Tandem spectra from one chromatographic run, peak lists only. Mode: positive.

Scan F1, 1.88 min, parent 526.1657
mz,intensity
82.9362,4
85.0287,16
97.0287,2
127.0388,11
145.0494,11
146.0533,3
159.8055,3
184.0492,33
191.0388,3
193.0543,28
200.0440,4
265.0761,22
274.0804,100
281.0691,16
333.9828,5
334.0163,5
353.3927,3
355.1064,80
362.0959,5
367.0919,14
381.2220,3
457.5268,3

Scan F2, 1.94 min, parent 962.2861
mz,intensity
70.0657,100
123.0442,3
135.0439,5
163.0387,37
165.0544,23
205.0495,5
247.0605,4
285.0753,11
289.0700,5
291.0862,3
301.0707,6
309.0754,4
315.0857,4
327.0858,10
384.1432,30
409.0904,7
433.0906,3
445.0898,6
451.1003,4
463.1015,8
579.1461,4
962.2847,22

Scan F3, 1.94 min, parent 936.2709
mz,intensity
70.0657,2
123.0442,3
163.0387,9
179.0701,10
191.0703,7
196.0966,8
208.0966,6
247.0597,2
313.1069,4
314.1019,3
316.1177,12
322.1048,4
323.0912,6
328.1175,2
340.1170,8
341.1012,14
358.1279,100
409.0909,3
476.1331,11
646.1905,2
766.2112,7
936.2678,15

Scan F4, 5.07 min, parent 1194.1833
mz,intensity
109.0284,6
127.0392,3
185.0076,2
235.0234,4
259.0246,3
261.0387,13
263.0181,3
275.0181,3
287.0191,3
319.0076,7
375.0696,3
393.0804,19
427.0287,46
434.9968,5
445.0403,11
453.0079,100
471.0187,60
519.1127,7
597.0477,4
933.0580,42
989.1339,4
1007.1315,26

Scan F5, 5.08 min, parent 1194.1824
mz,intensity
109.0286,5
127.0389,4
235.0232,4
259.0233,4
261.0388,13
275.0179,3
287.0175,5
291.0131,3
300.9985,3
319.0077,8
375.0690,3
393.0810,18
427.0286,49
434.9981,4
445.0388,13
453.0078,100
471.0185,68
519.1126,9
597.0493,4
933.0607,40
989.1110,3
1007.1333,29

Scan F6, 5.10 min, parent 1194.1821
mz,intensity
109.0285,5
127.0388,5
235.0231,6
259.0238,3
261.0387,14
275.0192,4
287.0185,5
291.0129,4
319.0080,8
375.0704,4
393.0807,13
427.0288,49
434.9956,4
445.0393,13
453.0078,100
471.0185,61
519.1130,8
537.1201,3
597.0509,5
933.0615,32
989.1265,4
1007.1336,41

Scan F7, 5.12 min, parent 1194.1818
mz,intensity
109.0283,7
127.0388,7
219.0282,5
235.0226,7
245.0076,4
261.0388,17
275.0179,4
287.0185,4
291.0126,6
319.0085,10
375.0714,4
393.0807,12
427.0289,47
434.9973,4
445.0378,14
453.0078,100
471.0184,61
519.1126,8
597.0494,4
933.0625,10
989.1179,5
1007.1332,80

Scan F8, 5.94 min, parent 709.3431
mz,intensity
275.1388,3
285.1229,6
287.1384,9
297.1225,2
303.1337,12
315.1333,100
321.1456,3
401.1703,15
617.2594,3
635.2700,39

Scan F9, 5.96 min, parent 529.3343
mz,intensity
173.0206,20
227.0522,4
271.0419,7
281.0779,33
443.1305,17
485.1410,100
529.3340,86

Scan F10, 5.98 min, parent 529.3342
mz,intensity
97.8978,1
172.1178,1
173.0207,4
195.1381,1
215.0873,1
227.0511,1
271.0416,2
281.0774,7
388.0262,1
443.1306,4
485.1410,22
508.3927,1
518.9395,1
529.3342,100

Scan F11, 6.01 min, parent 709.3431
mz,intensity
275.1393,2
285.1233,6
287.1385,10
303.1335,11
315.1332,100
321.1426,3
334.0887,2
401.1700,16
617.2581,4
635.2698,37

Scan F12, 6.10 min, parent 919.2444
mz,intensity
153.0181,11
163.0385,6
181.0863,10
193.0854,7
247.0586,9
258.2244,6
259.0603,22
287.0546,100
301.0696,7
325.1073,7
329.1002,6
334.0802,9
334.1157,9
341.1021,17
343.1164,16
353.1010,18
467.1306,8
479.1343,18
485.1227,6
611.1508,8
629.1627,10
746.4971,5

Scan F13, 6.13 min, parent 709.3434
mz,intensity
285.1238,5
287.1387,6
303.1335,10
315.1334,100
321.1437,2
401.1705,5
617.2635,2
635.2708,14
709.3436,9

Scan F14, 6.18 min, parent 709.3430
mz,intensity
179.0396,2
271.1354,2
275.1385,4
285.1240,5
287.1387,5
303.1341,12
315.0960,5
315.1333,100
321.1431,3
401.1682,7
537.3333,3
617.2602,4
635.2664,14
709.3456,9

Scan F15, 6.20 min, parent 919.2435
mz,intensity
139.0391,4
153.0181,12
163.0389,4
193.0851,6
231.0644,4
245.0424,4
259.0597,20
287.0543,100
301.0732,6
301.1056,5
313.1075,6
315.1208,5
325.1046,4
341.1010,7
343.1165,12
353.1004,14
461.1178,5
467.1316,5
479.1297,23
503.1328,6
611.1501,4
629.1678,5

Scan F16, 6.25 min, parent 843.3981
mz,intensity
135.1472,3
181.0010,4
262.3269,4
279.1095,3
409.1403,4
553.8665,4
615.2600,12
631.2582,20
681.3451,6
768.6291,4
843.3964,100

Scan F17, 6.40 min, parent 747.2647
mz,intensity
70.9654,4
82.9180,5
139.0391,5
163.0389,21
221.0806,100
233.0805,5
283.0602,12
301.0690,10
334.0952,14
334.1362,8
341.1016,19
351.0865,10
363.0885,6
365.1001,21
369.0962,7
381.0960,7
383.1108,38
421.6690,7
503.1327,20
521.1398,6
598.9594,5
650.9973,5

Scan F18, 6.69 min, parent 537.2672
mz,intensity
62.0419,3
95.0866,3
96.0078,3
184.0731,5
231.8495,4
300.0624,5
333.0789,12
334.1146,8
334.1549,13
335.0942,6
357.1794,5
375.1906,8
491.9473,4
537.2648,100

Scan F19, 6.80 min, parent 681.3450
mz,intensity
71.0262,2
133.0657,3
141.0033,3
141.1067,2
453.2079,22
469.2043,11
620.6659,3
681.3431,100

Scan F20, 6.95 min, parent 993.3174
mz,intensity
123.0443,8
127.0387,7
153.0171,7
163.0381,9
193.0858,8
247.0597,12
259.0604,9
287.0547,100
289.0695,8
311.0913,22
313.1053,15
329.0990,8
334.1415,16
337.1074,11
357.1378,7
413.0865,8
463.1375,25
465.1559,15
533.1061,22
597.1371,23
749.1868,37
767.1927,15

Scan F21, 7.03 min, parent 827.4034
mz,intensity
64.9495,4
85.0561,3
101.9883,4
102.8525,4
181.9218,4
334.1056,15
453.2100,6
519.1962,4
615.2624,27
665.3464,5
746.4037,6
827.3978,100

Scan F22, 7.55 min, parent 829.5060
mz,intensity
61.0289,1
81.0703,1
85.0288,1
91.0392,1
95.0858,1
97.0283,1
107.0861,1
185.0419,1
243.0833,1
333.2037,6
335.2585,2
439.1918,1
453.2071,1
519.2924,23
551.1966,1
551.2816,13
667.4483,1
717.4124,1
731.4324,3
747.4597,1
747.6199,1
829.5052,100

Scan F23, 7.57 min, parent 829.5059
mz,intensity
73.0290,1
81.0703,1
85.0288,1
91.0392,1
93.0702,1
95.0858,1
97.0283,1
107.0859,1
184.0730,1
243.0838,1
333.2027,6
335.2574,2
453.2090,1
519.2920,26
551.2820,15
667.4535,1
717.4164,1
731.4308,3
747.5896,1
829.5054,100

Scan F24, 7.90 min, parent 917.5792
mz,intensity
480.2495,5
503.2446,21
520.2446,4
521.2565,13
534.2255,5
547.2370,9
551.2546,9
552.2766,19
565.2441,33
579.2606,65
580.2691,9
589.2428,8
595.2521,6
606.2457,15
607.2540,40
621.2349,14
638.2686,5
639.2802,100
799.5492,11
885.5515,32
899.5281,6
917.5711,55

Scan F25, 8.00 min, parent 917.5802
mz,intensity
465.2273,4
480.2504,3
503.2432,19
521.2545,13
534.2251,3
547.2327,8
551.2700,12
552.2756,22
565.2429,34
579.2606,62
580.2701,9
589.2394,6
606.2470,14
607.2539,38
620.2505,4
621.2332,10
638.2697,6
639.2812,100
799.5513,8
885.5507,35
899.5336,4
917.5702,50

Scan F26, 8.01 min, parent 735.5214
mz,intensity
59.0499,4
131.1066,6
177.0880,85
184.0731,9
193.1193,75
207.0986,21
209.1504,3
223.1298,100
239.1610,7
251.1247,2
253.1401,32
267.1558,4
269.1714,18
309.2032,3
339.2129,3

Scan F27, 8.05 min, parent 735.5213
mz,intensity
59.0499,5
131.1065,6
177.0880,79
184.0732,6
193.1193,70
207.0986,23
209.1509,3
223.1298,100
239.1611,6
251.1240,2
253.1402,22
267.1559,3
269.1716,14
309.2015,3
339.2137,3
369.2242,2

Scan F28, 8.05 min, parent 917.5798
mz,intensity
480.2509,5
503.2438,23
517.2211,5
521.2535,14
534.2253,4
547.2348,9
551.2709,10
552.2791,18
565.2438,37
579.2607,66
580.2695,10
589.2471,8
606.2469,15
607.2545,48
620.2546,4
621.2324,10
638.2620,5
639.2810,100
799.5522,9
885.5511,35
899.5250,4
917.5718,60

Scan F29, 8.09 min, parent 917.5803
mz,intensity
480.2503,5
503.2444,17
517.2238,5
521.2522,11
534.2261,5
547.2325,9
551.2700,14
552.2781,18
565.2441,32
579.2609,63
580.2661,8
589.2470,7
595.2542,4
606.2477,13
607.2537,43
621.2333,9
638.2682,5
639.2811,100
799.5539,8
885.5507,35
899.5334,4
917.5721,55

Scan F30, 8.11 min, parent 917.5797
mz,intensity
503.2433,22
517.2239,5
520.2471,5
521.2541,14
547.2302,9
551.2704,12
552.2763,21
565.2441,31
579.2606,68
580.2695,8
589.2483,6
606.2460,12
607.2545,46
620.2640,5
621.2318,8
638.2695,6
639.2809,100
799.5513,9
858.5616,5
885.5513,36
899.5287,5
917.5687,53

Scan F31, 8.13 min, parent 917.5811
mz,intensity
503.2426,26
517.2215,4
520.2429,5
521.2541,14
534.2244,5
547.2326,12
551.2698,15
552.2779,19
565.2440,35
579.2604,63
580.2668,13
589.2426,8
595.2527,4
606.2435,12
607.2542,41
621.2324,11
638.2685,6
639.2812,100
799.5514,8
885.5506,39
899.5244,5
917.5677,58

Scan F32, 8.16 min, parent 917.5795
mz,intensity
480.2471,4
503.2432,19
520.2432,4
521.2521,14
534.2238,4
547.2303,8
551.2692,12
552.2761,23
565.2437,37
579.2602,60
580.2690,9
589.2496,7
606.2462,15
607.2540,43
621.2336,8
638.2675,5
639.2809,100
799.5512,9
858.5588,4
885.5509,38
899.5289,4
917.5702,59

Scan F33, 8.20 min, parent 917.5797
mz,intensity
480.2496,4
503.2430,19
521.2573,12
534.2231,5
535.2318,4
547.2335,7
551.2687,12
552.2764,17
565.2438,30
579.2606,65
580.2679,8
589.2377,4
606.2451,14
607.2542,45
620.2526,4
621.2311,10
638.2797,7
639.2812,100
799.5510,9
858.5637,4
885.5514,37
917.5673,61

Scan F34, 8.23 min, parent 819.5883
mz,intensity
146.9815,5
187.0364,3
321.1430,12
421.2318,100
655.5414,17
819.5892,11

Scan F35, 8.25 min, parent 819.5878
mz,intensity
146.9817,3
187.0364,17
321.1431,9
421.2320,78
447.2493,4
637.5325,3
639.5463,3
655.5414,100
801.5644,5
819.5903,61

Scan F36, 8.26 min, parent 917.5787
mz,intensity
503.2445,21
520.2436,4
521.2535,11
534.2217,6
547.2343,10
551.2688,15
552.2757,20
565.2435,34
579.2605,63
580.2662,8
589.2432,7
606.2470,14
607.2543,43
620.2551,4
621.2379,7
638.2704,7
639.2806,100
799.5518,9
858.5626,4
885.5518,36
899.5253,5
917.5692,57

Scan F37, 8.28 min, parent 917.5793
mz,intensity
480.2507,4
503.2438,19
520.2428,5
521.2550,12
534.2240,4
547.2361,10
551.2689,11
552.2780,20
565.2446,32
579.2596,57
580.2659,9
589.2411,4
606.2474,14
607.2535,35
620.2548,4
621.2319,8
638.2655,5
639.2808,100
799.5468,7
885.5496,34
899.5234,4
917.5695,50

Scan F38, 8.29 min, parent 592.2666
mz,intensity
177.0874,1
184.0735,1
263.2561,1
313.2719,1
459.2172,8
460.2215,2
461.2335,1
491.2444,1
492.2533,2
504.2484,1
505.2192,1
516.2519,1
519.2374,4
520.2441,1
532.2432,4
533.2534,11
548.2759,1
560.2393,3
564.2719,1
574.4681,3
577.2465,1
592.2662,100

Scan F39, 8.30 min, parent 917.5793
mz,intensity
480.2475,5
503.2440,18
517.2178,5
521.2534,14
534.2233,6
547.2340,7
551.2709,14
552.2764,21
565.2442,34
579.2609,60
580.2677,9
589.2455,7
606.2462,17
607.2551,37
620.2538,4
621.2341,7
638.2754,7
639.2812,100
799.5480,10
885.5511,34
899.5285,5
917.5669,59

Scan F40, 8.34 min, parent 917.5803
mz,intensity
503.2426,23
520.2440,4
521.2537,12
534.2263,6
547.2332,9
551.2697,9
552.2766,23
565.2443,35
579.2602,65
580.2678,9
589.2487,6
606.2452,17
607.2540,43
620.2687,6
621.2346,8
638.2731,7
639.2809,100
799.5510,10
858.5551,4
885.5503,38
899.5204,5
917.5682,59

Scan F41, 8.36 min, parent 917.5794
mz,intensity
503.2430,21
521.2541,11
533.2173,4
534.2280,6
547.2314,10
551.2690,10
552.2765,20
565.2442,29
579.2602,57
580.2675,10
589.2513,5
606.2449,14
607.2540,39
620.2560,5
621.2374,8
638.2674,6
639.2808,100
799.5490,9
858.5628,5
885.5532,29
899.5284,4
917.5696,55

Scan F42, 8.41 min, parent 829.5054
mz,intensity
185.0444,2
333.2013,2
371.1661,3
425.2165,2
465.2078,6
519.2922,33
533.2733,4
551.2830,4
591.3141,4
605.3309,2
647.3762,4
701.4200,3
702.4290,6
731.4337,5
743.4324,100
811.4943,9
829.5042,16

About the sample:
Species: Acer saccharum
MS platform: Orbitrap Fusion
Material: leaf
Setting: botanical garden, adult live plants
Project: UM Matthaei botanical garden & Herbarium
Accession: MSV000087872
